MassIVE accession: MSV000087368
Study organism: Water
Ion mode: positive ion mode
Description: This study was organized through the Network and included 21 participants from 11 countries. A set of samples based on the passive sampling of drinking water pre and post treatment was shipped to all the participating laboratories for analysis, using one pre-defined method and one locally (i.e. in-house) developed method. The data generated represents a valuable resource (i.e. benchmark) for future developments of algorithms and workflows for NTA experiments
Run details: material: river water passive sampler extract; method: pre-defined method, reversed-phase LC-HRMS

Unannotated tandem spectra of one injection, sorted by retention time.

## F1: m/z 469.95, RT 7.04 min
strong (>30%): 448.2717
medium (5-30%): 449.2769 448.2509 135.0799 448.2449
weak (<5%): 448.2390 209.1153 450.2742 90.0894 462.2442

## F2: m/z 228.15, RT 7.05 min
strong (>30%): 180.0804 91.0527 105.0687 210.1844 192.1713 129.0675 115.0528 119.0838 128.0599 131.0832 143.0836 129.0643 142.0729 79.0536 55.0525 121.0635 93.0663 117.0672 77.0371 159.0803 142.0762 145.0990

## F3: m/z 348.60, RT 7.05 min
strong (>30%): 345.1856 343.1725 105.0687 112.1115 345.1621
medium (5-30%): 346.1748 332.1810 344.1770 337.1477 119.0822 137.0596 331.1584

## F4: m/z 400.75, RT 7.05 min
strong (>30%): 371.1782 380.2527 371.1836 393.1747 381.1841 372.1904 251.1010 393.1802 380.2418 393.1858 307.1668 387.1768 372.1823 307.1619 391.1786 377.1957 377.1657 251.1055 377.1766 379.1695 377.1548 389.1599

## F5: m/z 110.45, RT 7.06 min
strong (>30%): 65.0374 77.0371 58.0632 62.9275
medium (5-30%): 91.0514 51.0211 79.0511 67.0521 79.0536 55.0535 59.0719 55.0514 105.0673 64.9265 103.0525 92.0480 53.0370 103.0497 81.0670 86.0948 103.9551 66.0397

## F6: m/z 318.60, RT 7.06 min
strong (>30%): 310.1561 212.1162 212.1203 311.1581 119.0593
medium (5-30%): 134.0589 311.1656 292.1454 292.1406 213.1213 195.0897 311.1779 105.0688 313.1473 315.1727 315.1627 315.1552 157.0982 105.0716 311.1433 313.1398 312.1569

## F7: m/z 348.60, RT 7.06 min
strong (>30%): 343.1725 345.1805 112.1100
medium (5-30%): 333.1771 119.0838 344.1667 331.1482 121.0620 337.1710 337.1452 281.1487 105.0659 339.1665

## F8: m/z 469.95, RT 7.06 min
strong (>30%): 448.2688
medium (5-30%): 449.2681 449.2264 135.0783 436.9576 460.1973 460.2154 465.2069 443.1742 455.1909 467.2074 435.1606 451.2161 463.1926 435.1958 463.2228 447.2025 437.1777 88.0202 461.1856 445.1831 459.1920

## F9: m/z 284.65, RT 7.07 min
strong (>30%): 119.0823 105.0688 91.0541 278.2071 91.0500 278.2141 277.1871 145.0974 157.0982 159.0804 147.0792 55.0535 277.1918 135.0424 137.0564 133.0644 135.0783 129.0659 143.0837 107.0828 173.0927 147.0741

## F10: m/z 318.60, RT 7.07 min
strong (>30%): 310.1536 212.1162
medium (5-30%): 119.0593 311.1557 311.1606 134.0572 119.0547 292.1429 292.1477 195.0917 213.1172 213.1233 292.1526 174.0896 311.1755 313.1373 143.0837 119.0670 106.0625 315.1702 310.1758 105.0688

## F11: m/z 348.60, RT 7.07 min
strong (>30%): 343.1725 343.1674 343.1544 345.1857 345.1701 119.0823 121.0635 161.0945 147.0792 105.0659
medium (5-30%): 345.1753 131.0832 333.1720 339.1484 345.1909 344.1797 335.1479 157.0982 334.1900 135.0783 344.1693 159.0768

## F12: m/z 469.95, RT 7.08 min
strong (>30%): 448.2688 467.2165 449.2056 463.1835 449.2205 461.1856 459.1980 449.1818 465.2130 451.2072 449.2443 445.1801 435.2104
medium (5-30%): 447.2025 463.2198 435.1636 439.1818 460.2123 437.1953

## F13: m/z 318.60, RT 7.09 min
strong (>30%): 310.1535 212.1162 311.1606 119.0578
medium (5-30%): 134.0572 292.1429 311.1556 311.1507 213.1233 311.1457 195.0897 94.0644 132.0784 195.0858 213.1151 312.1667 105.0673 316.1054 316.1104 200.0264 292.1333 174.0896

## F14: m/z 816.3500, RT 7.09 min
strong (>30%): 641.2401 677.2884 651.2753 663.2886 647.2797 649.3028 677.2701 663.2742 691.3272 643.2360 661.2692 725.3427 659.2852 701.2584 653.2148 707.2637 645.2598 665.2786 697.2418 705.2976 645.2776 673.2720

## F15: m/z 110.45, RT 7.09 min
strong (>30%): 65.0374 77.0371 58.0642 91.0527 79.0536 67.0520
medium (5-30%): 62.9275 55.0525 51.0221 55.0546 59.0709 105.0673 53.0370 81.0670 92.0480 64.9253 103.0525 57.0313 66.0431 50.0143 78.0421 93.0677

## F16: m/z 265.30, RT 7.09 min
strong (>30%): 144.0795 169.0734 169.0789 119.0838 145.0990 143.0820 105.0688 105.0659 131.0816 159.0786 157.0964 155.0830 161.0927 173.0927 144.0862 121.0635 115.0528 171.1130 128.0615 159.0821 185.0938 129.0707

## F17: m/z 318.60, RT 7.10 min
strong (>30%): 310.1535 212.1162 311.1581 119.0593
medium (5-30%): 134.0572 292.1405 311.1655 292.1477 94.0630 213.1233 168.0455 213.1192 316.1054 195.0916 311.1383 136.0753 149.0709 315.1701 71.0469 316.1179 132.0800 311.1754

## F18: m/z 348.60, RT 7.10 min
strong (>30%): 256.1401 343.1725 343.1777 343.1621 343.1569 256.1446 345.1700 343.1855 331.1559 345.1752 135.0783 121.0635 119.0838 345.1831 157.0982 346.2062 331.1456 107.0828 105.0716 333.1489 147.0808 333.1694

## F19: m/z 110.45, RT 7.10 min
strong (>30%): 65.0374 77.0371 58.0642 91.0527 51.0221 67.0532 79.0536
medium (5-30%): 62.9275 55.0525 59.0709 53.0370 105.0673 92.0480 81.0683 92.0507 64.9253 105.0644 81.0708 93.0690 105.0716 103.0539 55.0171

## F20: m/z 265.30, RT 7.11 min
strong (>30%): 119.0838 105.0673 145.0991 143.0820 131.0832 91.0527 159.0768 129.0691 169.0990 173.0946 155.0865 157.0999 141.0691 155.0830 185.0938 121.0604 133.0984 161.0927 157.0964 171.1148 128.0616 121.0635

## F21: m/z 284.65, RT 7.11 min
strong (>30%): 91.0540 105.0688 119.0838 143.0820 178.0835 131.0832 119.0807 173.0927 117.0703 173.0964 161.0909 135.0766 109.0631 278.2070 93.0677 147.0774 145.0974 278.2141 180.1011 133.0984 121.0604 161.0945

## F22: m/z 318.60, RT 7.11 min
strong (>30%): 310.1536 212.1162
medium (5-30%): 119.0593 134.0572 311.1631 311.1556 292.1405 213.1213 213.1172 195.0916 311.1458 195.0858 292.1333 312.1618 121.0620 315.1552 213.1295 293.1491 93.0555 106.0640 132.0768 94.0630

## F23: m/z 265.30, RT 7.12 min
strong (>30%): 105.0688 157.0999 143.0837 119.0838 159.0786 169.0990 116.0684 173.0946 91.0527 131.0848 121.0620 129.0675 143.0803 161.0945 145.1007 259.1392 128.0584 147.0791 117.0657 135.0783 155.0847 211.1115

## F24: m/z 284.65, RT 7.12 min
strong (>30%): 105.0688 131.0832 259.1414 119.0853 157.1017 244.1208 109.0646 178.0816 121.0620 93.0690 145.0991 229.0873 161.0945 137.0925 129.0691 143.0854 171.1130 201.1258 133.0967 169.0990 145.1024 173.0946

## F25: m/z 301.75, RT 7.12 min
strong (>30%): 212.1183 119.0578 292.1453 134.0589
medium (5-30%): 292.1501 292.1357 195.0916 213.1254 213.1192 174.0915 174.0878 293.1468 94.0644 132.0784 174.0841 105.0673 192.1013 250.1299 99.0408 99.0436
weak (<5%): 249.1252 223.0592

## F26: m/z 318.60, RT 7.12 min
strong (>30%): 310.1560 212.1162
medium (5-30%): 311.1556 119.0593 119.0562 134.0589 292.1453 310.1684 311.1680 213.1213 94.0644 195.0916 195.0877 174.0878 293.1468 315.1652 213.1110 292.1549
weak (<5%): 293.1516 132.0800 154.1178 313.1423

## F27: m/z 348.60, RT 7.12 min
strong (>30%): 119.0838 121.0620 345.1648 331.1508 341.1497 341.1549 343.1491 343.1543 157.0999 343.1673 119.0807 109.0631 159.0803 135.0783 337.1606 341.1601 341.1678 173.0964 145.0974 189.0896 105.0673 331.1584

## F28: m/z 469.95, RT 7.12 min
strong (>30%): 462.2443 449.2174 448.2302 463.2107 459.1920 461.2067 435.1957 451.1893 461.1855 465.1948 447.2024 451.2191
medium (5-30%): 445.1830 437.1894

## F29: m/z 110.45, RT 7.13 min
strong (>30%): 65.0373 77.0371 58.0631 91.0527 67.0532 79.0523
medium (5-30%): 62.9275 51.0221 55.0535 59.0719 105.0673 92.0493 53.0370 81.0670 92.0453 103.0525 64.9253 55.0493 78.0433 92.0547 66.0443 50.0143

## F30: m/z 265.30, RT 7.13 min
strong (>30%): 260.1978 105.0673 131.0816 260.2023 145.0990 119.0822 143.0820 161.0927 157.0981 129.0675 105.0702 131.0864 119.0853 145.0652 91.0527 128.0583 173.0927 147.0791 109.0616 157.1034 169.0971 159.0803

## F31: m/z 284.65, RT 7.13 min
strong (>30%): 119.0822 143.0836 105.0658 145.0990 105.0687 131.0848 157.0981 161.0927 173.0927 173.0963 121.0635 187.1103 147.0791 107.0842 133.1015 161.0891 135.0782 135.0750 159.0803 171.0780 175.1098 117.0672

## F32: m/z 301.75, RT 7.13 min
strong (>30%): 212.1182 134.0588 292.1452 119.0592
medium (5-30%): 213.1232 213.1191 195.0916 94.0643 174.0896 94.0616 132.0783 106.0625 293.1418 174.0951 105.0673 211.1073 249.1295 169.0989 143.0853
weak (<5%): 293.1515 250.1365 293.1466

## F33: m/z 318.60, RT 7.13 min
strong (>30%): 310.1559 212.1161 119.0592
medium (5-30%): 311.1580 134.0588 292.1476 292.1404 213.1253 213.1212 195.0877 293.1490 213.1151 195.0916 249.1228 174.0914 94.0630 311.1407
weak (<5%): 106.0639 315.1650 250.1320 144.1367 132.0800

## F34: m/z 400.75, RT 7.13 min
strong (>30%): 393.1857 391.1841 387.1492 391.1674 379.1858 399.1736 389.1820 385.1685 375.1536 389.1460 375.1835 387.1934

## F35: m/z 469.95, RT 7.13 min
strong (>30%): 462.2442 447.1993 463.2437 445.1859
medium (5-30%): 463.2286 463.1954 443.2065 447.1696 465.2067 449.2113 435.1927 451.2189 461.1794 439.2022 467.2133 448.2300 437.1893 459.1768 441.1815

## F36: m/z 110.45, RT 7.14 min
strong (>30%): 65.0373 77.0371 58.0642 91.0527 79.0523 67.0532
medium (5-30%): 51.0221 91.0554 62.9275 55.0525 59.0708 105.0687 92.0480 53.0380 81.0683 59.0741 92.0520 103.0525 64.9253 57.0323 69.0683 79.0585

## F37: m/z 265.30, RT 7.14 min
strong (>30%): 260.1978 161.0945 260.2068 143.0820 173.0945 195.0916 131.0832 105.0716 105.0673 159.0820 159.0785 155.0829 119.0838 157.1016 129.0675 145.0618 133.0627 142.0745 147.0774 187.1103 157.0964 169.0971

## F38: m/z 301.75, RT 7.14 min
strong (>30%): 212.1161 292.1428 119.0592 134.0572
medium (5-30%): 195.0896 195.0935 213.1212 94.0630 293.1466 132.0783 174.0896 174.0859 94.0657 249.1251 250.1298
weak (<5%): 105.0687 184.1667 250.1365 294.1618 184.1724 192.0973 157.0999

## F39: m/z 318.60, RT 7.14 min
strong (>30%): 310.1559 212.1182
medium (5-30%): 119.0592 311.1605 134.0572 292.1452 213.1212 213.1253 311.1432 195.0896 94.0630 154.1212 132.0783 106.0639 94.0657
weak (<5%): 293.1466 311.1754 213.1294 250.1342 174.0914 144.1401 293.1538

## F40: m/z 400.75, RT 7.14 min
strong (>30%): 393.1857 391.1785 381.1785 375.1754 391.1702 391.1619 379.1721 389.1875 377.1520 389.1737 389.1682 391.1869 395.1869 393.1718 383.1929 377.1739 385.1630 375.1509 387.1768 393.1774 387.1492 379.1804

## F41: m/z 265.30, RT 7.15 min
strong (>30%): 195.0896 260.2046 105.0673 260.2000 161.0962 161.0909 173.0908 173.0963 157.0999 182.0467 143.0836 159.0803 131.0832 145.0973 119.0837 155.0829 133.0611 187.1102 187.1141 147.0791 129.0675 121.0635

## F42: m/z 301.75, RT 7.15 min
strong (>30%): 212.1161 292.1428 119.0592 134.0588
medium (5-30%): 195.0896 213.1212 213.1253 94.0630 174.0877 294.1690 184.1705 195.0857 184.1667 251.2077 293.1490 213.1150 132.0799 294.1642 293.1418 126.0487
weak (<5%): 206.1518 106.0639

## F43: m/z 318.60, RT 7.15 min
strong (>30%): 310.1534 212.1182
medium (5-30%): 119.0577 292.1428 311.1555 134.0588 311.1605 213.1212 213.1171 195.0896 94.0630 213.1273
weak (<5%): 293.1466 132.0783 250.1320 293.1418 106.0639 174.0877 174.0914 249.1206 250.1364 312.1592

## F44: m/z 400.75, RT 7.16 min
strong (>30%): 389.1543 391.1785 391.1701 389.1903 393.1829 387.1767 375.1454 381.1620 377.1874 395.1645 377.1602 373.1713 375.1862 375.1672 391.1452 373.1523 395.1701 389.1792 387.1823 373.1632

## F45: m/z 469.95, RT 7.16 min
strong (>30%): 462.2502 133.0643 449.2172 465.2036 463.2316 461.1853 449.1964 447.1933 461.2034 445.1829 447.2082 459.1888 447.1725 451.2010 439.2022 437.1951 463.1983 439.1698

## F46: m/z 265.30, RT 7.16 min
strong (>30%): 182.0467 105.0673 157.0999 155.0829 159.0803 119.0837 143.0836 173.0926 129.0659 119.0807 91.0527 161.0944 157.0946 185.0956 131.0848 147.0774 131.0816 135.0782 129.0690 169.0989 145.1024 117.0687

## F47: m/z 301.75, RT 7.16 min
strong (>30%): 212.1182 292.1452 119.0592 134.0588
medium (5-30%): 195.0876 213.1212 213.1171 251.2099 300.1340 174.0914 94.0643 184.1667 294.1738 294.1690 294.1642 250.1298 174.0877
weak (<5%): 293.1466 132.0783 206.1518 249.1250 195.0974

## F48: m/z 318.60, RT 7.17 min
strong (>30%): 310.1534 212.1182
medium (5-30%): 311.1555 292.1452 119.0592 134.0572 213.1191 195.0896 94.0630
weak (<5%): 293.1490 174.0896 250.1364 106.0639 132.0767 119.0669 132.0799 250.1320 174.0951 293.1370 249.1206 250.1275 312.1592

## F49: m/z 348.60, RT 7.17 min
strong (>30%): 338.1872 338.1794 341.1521 341.1625 341.1573 339.1818 338.2026 119.0837 333.1744 341.1418 331.1506 345.1673 121.0650 341.1729 331.1583 341.1677 135.0798 149.0949 343.1516 157.0981 339.1740 335.1709

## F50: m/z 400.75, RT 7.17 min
strong (>30%): 381.1867 389.1626 389.1515 391.1812 391.1729 381.1812 385.1629 393.1634 377.1684 393.1912 395.1952 379.1749 375.1780 391.1674 389.1903 377.1602 385.1684 387.1795 377.1547 375.1862 373.1686 59.0482

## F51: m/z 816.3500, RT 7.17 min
strong (>30%): 669.2164 663.2595 667.2532 665.2711 649.2703 701.2841 673.2571 679.2587 653.2505 661.2689 661.2328 645.2167 717.2553 659.2849 691.2790 661.2617 685.2538 647.2366 689.2984 679.2733 647.2437 681.2578

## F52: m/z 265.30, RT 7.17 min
strong (>30%): 182.0486 129.0675 143.0836 105.0673 159.0785 131.0848 261.1043 105.0702 157.0981 119.0837 131.0816 145.0990 171.0798 121.0635 155.0829 157.1016 155.0864 173.0945 185.0937 261.0975 119.0868 125.0154

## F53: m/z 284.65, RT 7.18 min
strong (>30%): 184.1648 181.0726 181.0688 181.0650 105.0673 119.0853 121.0619 143.0853 135.0766 131.0832 145.0990 121.0650 91.0527 159.0785 109.0631 133.0627 189.0895 107.0479 225.1227 180.0973 157.0981 173.0963

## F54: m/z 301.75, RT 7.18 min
strong (>30%): 212.1182 119.0592 292.1428 134.0588
medium (5-30%): 300.1389 300.1316 213.1212 195.0896 214.0957 213.1253 174.0896 293.1466 214.0999 94.0630 250.1298 199.0764 294.1666
weak (<5%): 132.0816 294.1714 106.0625 250.1342 199.0804

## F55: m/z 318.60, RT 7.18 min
strong (>30%): 310.1534 212.1161
medium (5-30%): 119.0592 292.1452 311.1605 311.1555 134.0588 213.1212 195.0896 293.1442 293.1490 106.0625
weak (<5%): 213.1130 132.0799 250.1364 249.1273 293.1586 94.0643 195.0955 312.1592 250.1276 174.0877

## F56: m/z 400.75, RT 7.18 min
strong (>30%): 391.1757 377.1629 391.1702 389.1792 375.1781 133.0837 379.1749 57.0323 395.1645 377.1520 389.1931 377.1820 387.1491 391.1813 381.1840 375.1672 393.1829 393.1885 385.1602 395.2008 395.1785 375.1835

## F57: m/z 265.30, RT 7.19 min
strong (>30%): 261.1021 105.0673 261.1066 173.0945 143.0819 261.0975 131.0832 157.0981 161.0927 119.0853 119.0822 169.1007 91.0527 155.0812 171.1147 129.0675 161.0962 121.0619 145.0973 159.0803 143.0853 169.0971

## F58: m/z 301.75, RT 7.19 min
strong (>30%): 212.1182 292.1428 119.0592 134.0588
medium (5-30%): 300.1316 300.1364 214.0957 174.0896 213.1191 195.0896 94.0643 199.0744 213.1273 249.1250 214.0916 300.1461 293.1490 250.1298 106.0639 293.1538 94.0616 297.1501

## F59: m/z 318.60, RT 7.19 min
strong (>30%): 310.1534 212.1161
medium (5-30%): 292.1428 311.1580 119.0577 134.0588 311.1530 311.1481 213.1232 213.1171 293.1466 195.0916 132.0783 312.1592 94.0630 174.0877
weak (<5%): 249.1273 106.0625 250.1320 315.1576 119.0822 157.0999

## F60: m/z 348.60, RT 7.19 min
strong (>30%): 119.0822 161.0944 343.1568 343.1646 337.1631 335.1606 331.1557 211.1094 121.0635 211.1134 157.1016 131.0832 173.0927 343.1464 173.0963 145.0973 105.0673 345.1725 107.0827 329.1458 135.0766 330.2036

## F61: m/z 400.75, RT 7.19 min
strong (>30%): 393.1913 387.1629 391.1702 389.1653 395.1813 377.1656 399.1679 389.1487 373.1551 381.1785 377.1820 379.1503 375.1726 379.1721

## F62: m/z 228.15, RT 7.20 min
strong (>30%): 105.0688 91.0540 129.0659 119.0838 115.0528 131.0832 117.0687 128.0584 143.0837 121.0620 145.0974 107.0842 157.0999 77.0371 220.1711 155.0813 93.0690 141.0674 79.0536 161.0945 93.0663 142.0763

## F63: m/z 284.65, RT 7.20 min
strong (>30%): 105.0673 121.0635 131.0816 133.0627 157.0999 143.0820 119.0823 145.1024 145.0974 159.0786 93.0690 169.0990 228.1767 173.0946 161.0963 159.1158 129.0675 155.0847 109.0617 55.0525 174.1267 133.0984
